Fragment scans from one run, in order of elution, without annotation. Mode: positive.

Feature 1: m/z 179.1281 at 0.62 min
- over 30%: 84.0821, 86.0981, 129.1018, 179.1255
- 10 to 30%: 101.1123, 130.1018, 132.1036, 157.1182, 158.1060, 163.0119

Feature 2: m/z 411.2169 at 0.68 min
- over 30%: 187.1068, 357.1750, 366.6950, 411.2228
- 10 to 30%: 86.0604, 112.0871, 127.0862, 171.0766, 233.1340, 278.1606

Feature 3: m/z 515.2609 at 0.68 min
- over 30%: 483.2639, 515.2609
- 10 to 30%: 110.0707, 244.1677, 266.1592, 483.7656, 506.7603
- up to 10%: 204.0556, 278.0999, 385.1723

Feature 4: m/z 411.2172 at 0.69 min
- over 30%: 127.0856, 187.1068, 311.1828, 411.2207
- 10 to 30%: 155.0828, 233.1299, 318.1699, 340.2105, 343.8403, 357.1786

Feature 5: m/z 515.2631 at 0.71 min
- over 30%: 110.0708, 515.2661
- 10 to 30%: 159.1088, 244.1652, 259.0747, 277.0964, 302.1320, 400.2513, 483.2640, 483.7670

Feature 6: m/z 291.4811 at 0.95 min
- over 30%: 84.0812, 110.0715, 143.0802
- 10 to 30%: 104.0518, 120.0823, 136.0736, 139.0825, 165.0552, 221.1786, 272.1003

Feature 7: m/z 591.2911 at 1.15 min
- over 30%: 178.1385, 223.1610, 332.1490, 425.2255, 591.2988
- 10 to 30%: 129.1044, 148.0658, 379.2199, 412.1738, 468.7616

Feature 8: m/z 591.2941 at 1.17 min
- over 30%: 591.2940
- 10 to 30%: 223.1564, 240.1329, 251.1502, 332.1543, 333.1422, 361.2026, 448.1393
- up to 10%: 131.0728, 583.2949

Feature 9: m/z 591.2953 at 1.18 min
- over 30%: 223.1572, 591.2912
- 10 to 30%: 110.0726, 178.1337, 185.0929, 240.1346, 251.1543, 332.1456, 460.2587, 518.7636

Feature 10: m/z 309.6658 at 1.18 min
- over 30%: 120.0825, 177.1019
- 10 to 30%: 86.0946, 121.0841, 147.1084, 178.1031, 244.1677, 281.1550, 294.1450, 301.1800

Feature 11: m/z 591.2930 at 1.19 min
- over 30%: 332.1459, 591.2908
- 10 to 30%: 129.1016, 148.0592, 178.1344, 251.1497, 304.0198, 425.7390, 456.5032, 517.7731

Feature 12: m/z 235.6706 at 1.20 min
- over 30%: 86.0958
- 10 to 30%: 125.0283, 129.0995, 130.0863, 147.1148, 188.1279, 197.1228, 199.1811, 219.8732
- up to 10%: 179.0830

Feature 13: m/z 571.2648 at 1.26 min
- over 30%: 571.2635
- 10 to 30%: 127.0856, 158.0905, 167.0797, 213.1246
- up to 10%: 112.0897, 175.1167, 255.1306, 255.1487, 309.0925

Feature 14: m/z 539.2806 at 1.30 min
- over 30%: 215.1332, 539.2857
- 10 to 30%: 127.0851, 155.0879, 283.0947, 283.1098, 325.1458, 355.0734, 386.2148, 454.7318

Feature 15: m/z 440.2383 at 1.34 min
- over 30%: 86.0595, 127.0856, 155.0806, 361.0501
- 10 to 30%: 86.0941, 159.0921, 240.1670, 268.1623, 431.2397, 440.2362

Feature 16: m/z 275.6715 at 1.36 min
- over 30%: 86.0949
- 10 to 30%: 77.0391, 120.0827, 146.0581, 157.0728, 183.9050, 236.9393, 239.1408, 240.1554, 253.0510

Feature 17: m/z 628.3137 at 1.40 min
- over 30%: 628.3174
- 10 to 30%: 104.0512, 244.1659, 314.1136
- up to 10%: 129.0980, 130.0792, 147.1111, 175.0850, 245.1614, 315.2004

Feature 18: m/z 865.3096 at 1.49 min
- over 30%: 299.0686, 317.0807, 335.0909, 351.0193, 363.0862, 605.1904
- 10 to 30%: 345.0766, 349.0258, 364.0911, 559.1874

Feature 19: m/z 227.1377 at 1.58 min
- over 30%: 84.0811, 118.9405, 136.0681, 161.9662, 163.9417, 166.1243, 170.9606, 171.9601, 181.9457, 185.1308

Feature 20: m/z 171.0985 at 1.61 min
- over 30%: 171.0990
- 10 to 30%: 150.0140
- up to 10%: 84.9581, 106.0075, 127.0129, 128.9762, 131.9282, 133.0175, 147.0336, 149.9357

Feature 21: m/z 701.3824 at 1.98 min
- over 30%: 249.1204
- 10 to 30%: 250.1225, 475.2555
- up to 10%: 267.1337, 476.2511

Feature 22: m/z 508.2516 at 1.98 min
- over 30%: 110.0708, 508.2545
- 10 to 30%: 86.0954, 111.0733, 129.0991, 227.1081, 232.0881, 391.2131, 419.2064
- up to 10%: 416.0338

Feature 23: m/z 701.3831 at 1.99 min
- over 30%: 249.1202
- 10 to 30%: 250.1229, 475.2522
- up to 10%: 251.1273, 267.1317, 476.2552

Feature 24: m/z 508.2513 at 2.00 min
- over 30%: 110.0703, 508.2548
- 10 to 30%: 227.1133
- up to 10%: 86.0964, 227.1420, 228.1173, 357.1935, 391.2163, 419.2076, 437.2213

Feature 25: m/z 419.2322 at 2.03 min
- over 30%: 127.0865, 187.1087
- 10 to 30%: 86.0934, 115.0862, 155.0811, 197.0984, 244.1332, 312.1779, 356.2054, 360.7119

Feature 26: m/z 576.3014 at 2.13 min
- over 30%: 110.0711, 217.1169, 235.1198, 245.1296, 266.1234, 314.1711, 419.7157, 576.2939
- 10 to 30%: 315.1729, 350.1387

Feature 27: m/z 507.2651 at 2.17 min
- over 30%: 110.0704, 507.2647
- 10 to 30%: 244.1653
- up to 10%: 84.0800, 129.1009, 147.1121, 226.1546, 266.1593, 395.2027, 434.2131

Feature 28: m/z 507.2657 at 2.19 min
- over 30%: 507.2651
- 10 to 30%: 110.0707, 244.1653
- up to 10%: 129.1020, 155.0933, 245.1696, 266.1602, 377.1906, 395.2014, 434.2143

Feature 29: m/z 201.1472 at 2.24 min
- over 30%: 86.0960
- 10 to 30%: 87.1002, 112.0876, 175.1161
- up to 10%: 122.1005, 132.1002, 176.9773, 177.0558, 185.1000, 191.0747

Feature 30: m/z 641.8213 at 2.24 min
- over 30%: 217.1177, 269.1060, 314.1710, 641.8209
- 10 to 30%: 110.0710, 235.1180, 315.1750, 363.1771, 397.1654, 485.2398

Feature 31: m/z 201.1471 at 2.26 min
- over 30%: 86.0959
- 10 to 30%: 132.1003, 201.1470
- up to 10%: 83.0496, 87.0999, 141.1033, 154.0546, 175.1188, 176.9938, 185.1043

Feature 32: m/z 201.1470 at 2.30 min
- over 30%: 86.0964
- 10 to 30%: 132.1021, 175.1163, 201.1460
- up to 10%: 84.0823, 87.1010, 112.0870, 115.0872, 185.1038

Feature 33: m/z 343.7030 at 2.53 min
- over 30%: 142.0971, 214.1297, 229.1545
- 10 to 30%: 112.0860, 127.0862, 156.0946, 169.1077, 186.1346, 230.1582, 311.1822

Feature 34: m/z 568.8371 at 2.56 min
- over 30%: 230.1135
- 10 to 30%: 226.1180
- up to 10%: 86.0962, 115.0861, 129.1022, 198.1236, 213.0878, 231.1148, 339.2036, 468.2424

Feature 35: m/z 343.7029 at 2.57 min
- over 30%: 229.1548
- 10 to 30%: 112.0865, 142.0970, 156.0945, 169.1079, 214.1290, 230.1568
- up to 10%: 120.0794, 157.1075, 186.1359

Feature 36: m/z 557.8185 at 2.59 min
- over 30%: 136.0750, 217.1334, 235.1438, 245.1275, 426.7529, 427.2527
- 10 to 30%: 155.0815, 183.1483, 244.1653, 263.1385

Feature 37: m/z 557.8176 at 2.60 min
- over 30%: 136.0752, 263.1397, 360.1917, 426.7520
- 10 to 30%: 155.0810, 217.1322, 235.1440, 245.1274, 361.1936, 427.2538

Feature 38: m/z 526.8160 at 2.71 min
- over 30%: 229.1543, 441.7619
- 10 to 30%: 86.0961, 127.0861, 155.0800, 230.1567, 425.2086, 425.7098, 442.2628, 526.8169

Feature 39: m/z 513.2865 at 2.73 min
- over 30%: 245.1128
- 10 to 30%: 84.0439, 120.0795, 171.1492, 199.1434, 217.1327, 246.1159, 342.1787, 455.2649
- up to 10%: 126.0543

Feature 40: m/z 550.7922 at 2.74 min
- over 30%: 230.1128
- 10 to 30%: 136.0755, 231.1149, 235.1432, 337.2236, 365.2181
- up to 10%: 155.0796, 183.1492, 217.1314, 263.1392

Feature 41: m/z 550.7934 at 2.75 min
- over 30%: 229.1545, 230.1134
- 10 to 30%: 86.0965, 136.0750, 155.0809, 217.1328, 231.1087, 235.1438, 263.1408, 365.2167

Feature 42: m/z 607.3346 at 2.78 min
- over 30%: 230.1130
- 10 to 30%: 136.0746, 155.0813, 213.0889, 213.1575
- up to 10%: 183.1497, 185.1657, 231.1158, 337.2257, 365.2186

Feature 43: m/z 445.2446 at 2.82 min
- over 30%: 136.0742, 229.1526, 235.1464, 383.2298, 399.2113
- 10 to 30%: 86.0946, 127.0862, 217.1367, 245.1275, 263.1366

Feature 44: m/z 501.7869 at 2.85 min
- over 30%: 86.0961, 136.0751, 185.1649, 213.1587, 229.1542, 383.2272
- 10 to 30%: 155.0813, 217.1331, 286.1758, 399.2006

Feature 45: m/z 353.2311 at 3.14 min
- over 30%: 353.2283
- up to 10%: 107.0564, 140.0660, 176.0664, 303.1628, 304.0970, 334.1426, 341.6570, 344.1129, 347.1048

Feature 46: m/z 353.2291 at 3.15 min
- over 30%: 353.2295
- up to 10%: 80.0589, 81.0703, 86.0919, 184.0228, 195.1028, 276.2078, 295.2260, 308.0768, 351.2185

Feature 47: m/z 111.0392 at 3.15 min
- over 30%: 87.0023, 88.0231, 96.0107
- 10 to 30%: 79.0196, 100.0346, 105.0276
- up to 10%: 79.1143, 82.0630, 97.0275, 105.0117

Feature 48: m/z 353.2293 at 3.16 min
- over 30%: 353.2260
- 10 to 30%: 123.1202, 149.1121, 351.2151
- up to 10%: 80.9456, 110.0721, 166.0904, 265.0812, 304.1430, 317.1055

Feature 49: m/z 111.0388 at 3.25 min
- over 30%: 87.0037, 88.0244, 96.0070, 97.0278
- 10 to 30%: 77.9986, 105.0166
- up to 10%: 88.1135, 100.0331, 101.9416, 111.0417

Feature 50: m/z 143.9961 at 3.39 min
- over 30%: 79.0173, 88.0228
- 10 to 30%: 84.9595, 97.0245, 100.0311, 111.0387, 120.0339
- up to 10%: 91.0264, 109.0344, 122.0163

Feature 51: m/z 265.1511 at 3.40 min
- over 30%: 224.1212, 242.1346
- 10 to 30%: 95.0833, 145.9915, 233.0545, 233.1315, 251.1338, 263.1509, 263.1839
- up to 10%: 161.0695

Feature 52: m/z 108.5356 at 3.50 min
- over 30%: 87.0038, 96.0101
- 10 to 30%: 82.0664, 86.0052, 95.0114
- up to 10%: 78.0003, 104.0314

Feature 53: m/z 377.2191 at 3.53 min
- over 30%: 377.2232
- up to 10%: 83.0189, 133.0172, 134.0557, 223.1276, 239.0326, 250.9508, 337.6517, 353.0072, 353.9445

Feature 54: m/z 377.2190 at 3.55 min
- over 30%: 377.2155
- 10 to 30%: 183.0646, 224.9407, 225.9598, 250.0478, 263.1279
- up to 10%: 153.1020, 164.0013, 209.1303, 219.8326

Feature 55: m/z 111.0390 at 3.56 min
- over 30%: 87.0031, 88.0236, 96.0094
- 10 to 30%: 79.0164, 82.0657, 105.0154
- up to 10%: 88.0067, 97.0093, 97.0259, 100.0098

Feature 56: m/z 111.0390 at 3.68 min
- over 30%: 87.0039, 88.0227, 96.0087, 97.0276
- 10 to 30%: 77.0124, 79.0171
- up to 10%: 82.0665, 106.0127, 106.0300, 107.0140

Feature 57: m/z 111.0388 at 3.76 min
- over 30%: 87.0031, 88.0237, 96.0084
- 10 to 30%: 88.0070, 97.0273, 98.0189
- up to 10%: 79.0200, 82.9986, 90.0157, 106.0178

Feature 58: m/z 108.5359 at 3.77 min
- over 30%: 87.0041, 96.0082, 105.0145
- 10 to 30%: 77.9987
- up to 10%: 90.9045, 96.1145

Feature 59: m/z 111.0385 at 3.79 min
- over 30%: 87.0039, 88.0229, 96.0092, 97.0295
- 10 to 30%: 79.0194, 98.0074, 99.0148, 105.0147
- up to 10%: 82.0669, 99.9475

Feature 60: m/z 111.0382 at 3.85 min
- over 30%: 87.0049, 88.0239, 96.0101, 97.0265, 105.0135
- 10 to 30%: 79.0177, 97.0093
- up to 10%: 77.9972, 91.9974, 106.0136

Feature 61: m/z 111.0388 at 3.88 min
- over 30%: 87.0046, 96.0094, 97.0281
- 10 to 30%: 88.0053, 88.0231
- up to 10%: 77.9919, 99.0075

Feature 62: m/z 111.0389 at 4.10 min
- over 30%: 87.0044, 88.0236, 96.0096, 97.0282
- 10 to 30%: 100.0322, 106.0174
- up to 10%: 78.0012, 79.0156, 101.0458, 109.0414

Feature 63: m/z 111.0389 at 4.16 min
- over 30%: 87.0039, 88.0237, 96.0091, 97.0285
- 10 to 30%: 77.9943, 79.0150, 88.0045
- up to 10%: 82.0686, 84.9703, 99.0147

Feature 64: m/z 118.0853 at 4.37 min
- over 30%: 118.0856
- 10 to 30%: 105.5201

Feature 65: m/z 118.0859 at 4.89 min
- over 30%: 118.0875
- up to 10%: 76.9322, 94.9438

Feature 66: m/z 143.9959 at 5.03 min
- over 30%: 88.0223, 97.0268, 100.0332, 111.0371
- 10 to 30%: 79.0191, 84.9592, 102.0352, 121.9634, 143.9998
- up to 10%: 102.9633

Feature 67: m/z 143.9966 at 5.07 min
- over 30%: 88.0229, 97.0275, 111.0392
- 10 to 30%: 79.0181, 84.9608, 91.0265, 100.0342, 102.0318
- up to 10%: 102.1100, 112.9662

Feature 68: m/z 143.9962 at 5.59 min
- over 30%: 79.0191, 88.0229
- 10 to 30%: 84.9628, 91.0272, 97.0265, 100.0337, 111.0364
- up to 10%: 86.9551, 102.0363, 120.9794

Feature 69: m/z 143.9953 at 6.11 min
- over 30%: 79.0177, 88.0226, 97.0272
- 10 to 30%: 84.9566, 98.1001, 100.0312, 102.0325, 111.0394, 112.0271, 119.9690

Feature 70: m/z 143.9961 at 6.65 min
- over 30%: 79.0184, 88.0238, 111.0381
- 10 to 30%: 84.9595, 90.0169, 91.0903, 97.0249, 98.0260, 104.0454, 121.9622

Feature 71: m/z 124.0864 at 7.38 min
- over 30%: 124.0861
- up to 10%: 97.0301

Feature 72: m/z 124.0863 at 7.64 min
- over 30%: 124.0858
- 10 to 30%: 83.0612

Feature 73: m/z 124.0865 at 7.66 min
- over 30%: 124.0858
- up to 10%: 83.0602

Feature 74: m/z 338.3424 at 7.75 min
- over 30%: 338.3441
- 10 to 30%: 95.0854, 114.0972, 125.0971, 128.1067, 139.1503, 156.1342, 240.2334, 303.3102, 321.3112

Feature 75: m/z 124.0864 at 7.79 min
- over 30%: 124.0859
- 10 to 30%: 123.0912
- up to 10%: 123.9773, 124.0392

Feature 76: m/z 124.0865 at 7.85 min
- over 30%: 124.0869
- 10 to 30%: 123.0898
- up to 10%: 124.0379, 124.0524

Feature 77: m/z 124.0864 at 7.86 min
- over 30%: 124.0871
- 10 to 30%: 83.0580

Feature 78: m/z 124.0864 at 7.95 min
- over 30%: 124.0865
- up to 10%: 82.0528

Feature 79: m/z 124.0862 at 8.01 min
- over 30%: 124.0877
- 10 to 30%: 107.0594

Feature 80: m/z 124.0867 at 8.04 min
- over 30%: 124.0863
- up to 10%: 83.0606

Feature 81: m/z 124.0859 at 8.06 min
- over 30%: 124.0862
- up to 10%: 91.5430

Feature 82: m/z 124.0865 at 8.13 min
- over 30%: 83.0590, 124.0866

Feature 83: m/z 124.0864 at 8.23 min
- over 30%: 124.0860
- up to 10%: 83.0606

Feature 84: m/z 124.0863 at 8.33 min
- over 30%: 124.0870
- 10 to 30%: 123.0928
- up to 10%: 123.1597, 124.0335, 124.0480

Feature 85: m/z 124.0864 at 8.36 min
- over 30%: 124.0861
- up to 10%: 83.0641

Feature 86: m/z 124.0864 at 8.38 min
- over 30%: 124.0866
- up to 10%: 84.0440

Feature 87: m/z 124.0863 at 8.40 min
- over 30%: 124.0862
- up to 10%: 83.0570

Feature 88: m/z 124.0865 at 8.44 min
- over 30%: 124.0862
- 10 to 30%: 83.0618

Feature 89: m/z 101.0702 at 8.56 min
- over 30%: 101.0696
- up to 10%: 78.0520

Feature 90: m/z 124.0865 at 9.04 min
- over 30%: 124.0858
- up to 10%: 83.0604

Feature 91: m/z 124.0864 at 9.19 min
- over 30%: 124.0864
- up to 10%: 85.0396

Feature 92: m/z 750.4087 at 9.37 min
- over 30%: 709.3823, 710.3888, 711.3795
- 10 to 30%: 693.3537, 712.3865
- up to 10%: 175.1111, 219.0950, 299.0302, 695.3735, 710.3262

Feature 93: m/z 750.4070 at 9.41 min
- over 30%: 709.3826, 710.3878, 711.3812
- 10 to 30%: 712.3804
- up to 10%: 147.1179, 219.0929, 331.1412, 387.2197, 693.3455, 694.3658

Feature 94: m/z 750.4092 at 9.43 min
- over 30%: 709.3796, 710.3857, 711.3862
- 10 to 30%: 693.3470, 712.3930
- up to 10%: 147.1181, 175.1086, 191.1409, 219.0961, 331.1618

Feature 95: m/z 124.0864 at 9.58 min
- over 30%: 124.0873
- 10 to 30%: 123.0906

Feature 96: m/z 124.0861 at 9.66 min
- over 30%: 124.0860
- up to 10%: 96.0567

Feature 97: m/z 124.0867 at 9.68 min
- over 30%: 124.0865
- up to 10%: 83.0612

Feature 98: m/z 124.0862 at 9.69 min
- over 30%: 124.0864
- up to 10%: 83.0590

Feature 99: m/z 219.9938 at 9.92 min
- over 30%: 90.9767, 173.9864
- up to 10%: 82.9465, 125.0825, 149.0833, 174.9918, 178.0929

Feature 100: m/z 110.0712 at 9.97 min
- over 30%: 110.0701
- 10 to 30%: 87.0046

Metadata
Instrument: maXis
Study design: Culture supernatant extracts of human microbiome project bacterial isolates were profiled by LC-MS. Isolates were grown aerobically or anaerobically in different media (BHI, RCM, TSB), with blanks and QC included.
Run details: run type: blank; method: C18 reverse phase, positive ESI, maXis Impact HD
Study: HMP cultures full set
Tags: bacteria, cultures, gut
MassIVE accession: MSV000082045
